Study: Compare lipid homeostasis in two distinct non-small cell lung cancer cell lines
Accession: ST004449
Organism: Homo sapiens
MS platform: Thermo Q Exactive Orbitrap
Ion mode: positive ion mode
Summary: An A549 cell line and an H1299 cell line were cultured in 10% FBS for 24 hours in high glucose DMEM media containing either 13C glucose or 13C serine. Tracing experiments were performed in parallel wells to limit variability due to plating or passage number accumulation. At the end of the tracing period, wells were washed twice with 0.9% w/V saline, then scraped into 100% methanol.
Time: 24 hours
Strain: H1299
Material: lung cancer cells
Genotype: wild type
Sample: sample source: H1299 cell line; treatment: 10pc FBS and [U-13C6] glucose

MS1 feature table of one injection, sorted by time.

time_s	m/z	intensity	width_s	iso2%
10	399.250	2.9e5	2	-
46	299.077	1.4e6	61	-
61	329.007	5.9e5	2	-
86	615.166	8.0e5	6	27
86	613.159	2.1e6	6	5
86	619.125	2.4e5	6	-
87	410.026	8.3e5	6	18
87	476.164	4.2e5	4	16
87	312.093	3.1e5	7	15
87	307.084	1.5e6	7	-
87	312.104	1.2e6	6	4
87	621.132	4.0e5	7	24
87	315.149	3.1e5	7	-
88	674.150	7.2e5	7	-
88	346.047	6.7e5	5	15
88	635.141	5.9e5	11	-
89	337.578	3.0e5	6	-
89	299.079	3.9e5	6	-
89	669.133	3.3e5	7	-
89	298.085	2.5e5	11	-
89	282.050	2.5e5	9	-
90	643.114	3.4e5	7	17
91	309.129	1.0e6	7	-
91	262.981	2.6e5	6	-
91	334.086	3.9e5	8	-
91	665.096	2.4e5	8	27
92	344.984	3.9e5	8	-
93	346.132	3.5e5	31	-
93	679.104	2.9e5	8	-
93	489.954	9.3e5	15	-
94	338.050	1.1e6	30	-
94	491.951	6.2e5	16	-
94	260.114	4.9e5	10	-
94	341.061	3.2e5	29	-
94	377.145	3.0e5	29	-
94	449.835	2.8e5	12	-
95	430.696	2.1e6	9	-
95	271.965	1.7e6	23	-
95	431.995	1.7e6	18	-
95	549.910	5.6e5	12	-
95	486.658	5.2e5	10	-
95	547.913	5.2e5	13	-
95	345.858	2.6e5	12	-
95	663.830	2.5e5	10	-
95	372.738	1.7e6	10	-
95	374.735	1.5e6	11	-
95	488.655	1.3e6	10	-
95	434.690	1.0e6	9	-
95	370.741	9.2e5	10	-
95	316.776	9.1e5	11	-
95	312.782	8.5e5	12	-
95	364.916	7.5e5	18	-
95	273.962	6.3e5	16	-
95	387.882	4.0e5	12	-
95	340.048	3.6e5	27	-
95	285.903	3.6e5	14	-
95	294.154	2.7e5	9	-
95	403.817	2.5e5	8	-
96	258.818	1.7e6	12	-
96	314.779	1.4e6	10	-
96	389.136	6.0e5	28	-
96	604.572	5.7e5	9	-
96	445.840	4.1e5	13	-
96	605.871	3.9e5	12	-
96	436.687	3.4e5	12	-
96	540.789	3.4e5	15	-
96	505.796	3.2e5	13	-
96	502.632	2.7e5	13	-
97	428.699	8.8e5	9	-
97	492.649	8.6e5	10	-
97	366.913	7.2e5	17	-
97	550.608	6.9e5	10	-
97	433.992	5.7e5	17	-
97	447.838	5.4e5	13	-
97	389.879	3.8e5	13	-
97	544.617	2.6e5	10	-
97	490.652	1.4e6	9	-
97	548.611	9.9e5	9	-
97	306.957	8.0e5	23	-
97	546.614	7.7e5	9	-
97	608.566	7.0e5	9	-
97	273.971	5.8e5	21	-
97	482.830	5.2e5	14	-
97	308.954	5.1e5	18	-
97	329.923	5.0e5	14	-
97	424.871	4.9e5	16	-
97	508.623	4.9e5	11	-
97	566.582	3.9e5	11	-
97	494.646	3.9e5	11	-
97	331.920	3.8e5	14	-
97	260.815	3.5e5	13	-
97	318.773	2.8e5	13	-
97	609.864	2.8e5	10	-
97	598.747	2.8e5	13	-
97	600.744	2.7e5	11	-
97	572.655	2.7e5	13	-
97	668.522	2.5e5	7	-
97	368.910	2.4e5	17	-
98	432.693	2.0e6	10	-
98	278.868	1.1e6	18	-
98	606.569	8.3e5	8	-
98	376.732	6.2e5	10	-
98	398.779	5.4e5	16	-
98	607.868	5.1e5	12	-
98	562.588	4.6e5	10	-
98	610.563	4.4e5	9	-
98	538.741	4.4e5	15	-
98	395.156	4.3e5	27	-
98	666.525	4.0e5	9	-
98	664.528	3.8e5	9	-
98	620.546	3.6e5	12	-
98	665.826	3.6e5	11	-
98	552.605	3.6e5	10	-
98	422.875	3.5e5	16	-
98	484.827	3.0e5	13	-
98	335.926	2.8e5	18	-
98	563.755	2.7e5	12	-
98	565.752	2.6e5	8	-
98	403.910	2.5e5	32	-
98	658.703	2.5e5	10	-
98	332.750	2.4e5	14	-
98	280.865	1.1e6	19	-
98	448.667	8.0e5	13	-
98	388.712	7.8e5	12	-
98	506.626	6.5e5	13	-
98	504.629	5.7e5	12	-
98	564.585	5.4e5	12	-
98	624.540	4.6e5	11	-
98	450.664	4.5e5	12	-
98	512.700	3.9e5	14	-
98	386.715	3.7e5	15	-
98	444.673	3.5e5	14	-
98	514.697	3.4e5	14	-
98	480.833	3.1e5	14	-
98	542.786	2.8e5	14	-
98	630.614	2.5e5	8	-
98	328.756	2.4e5	13	-
99	390.709	6.0e5	14	-
99	622.543	5.0e5	13	-
99	456.738	4.6e5	15	-
99	257.949	2.7e5	24	-
99	506.875	3.2e5	19	-
100	396.782	8.2e5	16	-
100	446.670	7.3e5	15	-
100	340.821	3.1e5	15	-
100	392.706	2.8e5	18	-
100	698.753	2.6e5	19	-
100	426.869	2.6e5	13	-
100	454.741	6.0e5	12	-
100	394.785	5.8e5	14	-
100	536.744	5.7e5	16	-
100	562.786	5.4e5	17	-
100	336.827	4.6e5	16	-
100	330.753	3.5e5	20	-
100	265.112	3.3e5	41	-
100	534.747	3.2e5	16	-
100	734.664	2.7e5	13	-
100	259.965	2.7e5	25	-
100	652.661	2.6e5	13	-
101	418.830	1.2e6	19	-
101	272.794	8.3e5	17	-
101	642.792	7.8e5	19	-
101	618.747	5.9e5	18	-
101	558.791	5.3e5	17	-
101	620.744	4.6e5	17	-
101	594.703	4.5e5	13	-
101	274.792	4.5e5	16	-
101	678.703	3.8e5	14	-
101	736.661	2.7e5	17	-
101	309.947	2.6e5	23	-
101	448.916	2.4e5	25	-
101	420.827	1.6e6	20	-
101	422.824	7.5e5	16	-
101	480.782	5.4e5	15	-
101	644.788	5.3e5	19	-
101	394.301	4.8e5	85	-
101	676.706	4.1e5	13	-
101	452.744	3.0e5	18	-
101	410.759	2.8e5	14	-
101	291.983	2.8e5	25	-
101	337.923	2.5e5	19	-
101	504.878	2.4e5	21	-
102	526.874	1.4e6	22	-
102	582.836	8.8e5	21	-
102	304.909	6.7e5	23	-
102	586.830	4.8e5	19	-
102	388.960	4.6e5	26	-
102	277.975	4.0e5	19	-
102	596.700	3.8e5	14	-
102	702.747	3.8e5	17	-
102	258.074	3.6e5	8	-
102	442.301	3.2e5	29	-
102	612.674	2.6e5	19	-
102	492.762	2.5e5	26	-
102	654.658	2.5e5	15	-
102	444.871	2.4e6	21	29
102	584.833	1.0e6	21	-
102	362.868	9.4e5	19	-
102	500.833	8.9e5	20	-
102	560.788	8.2e5	17	-
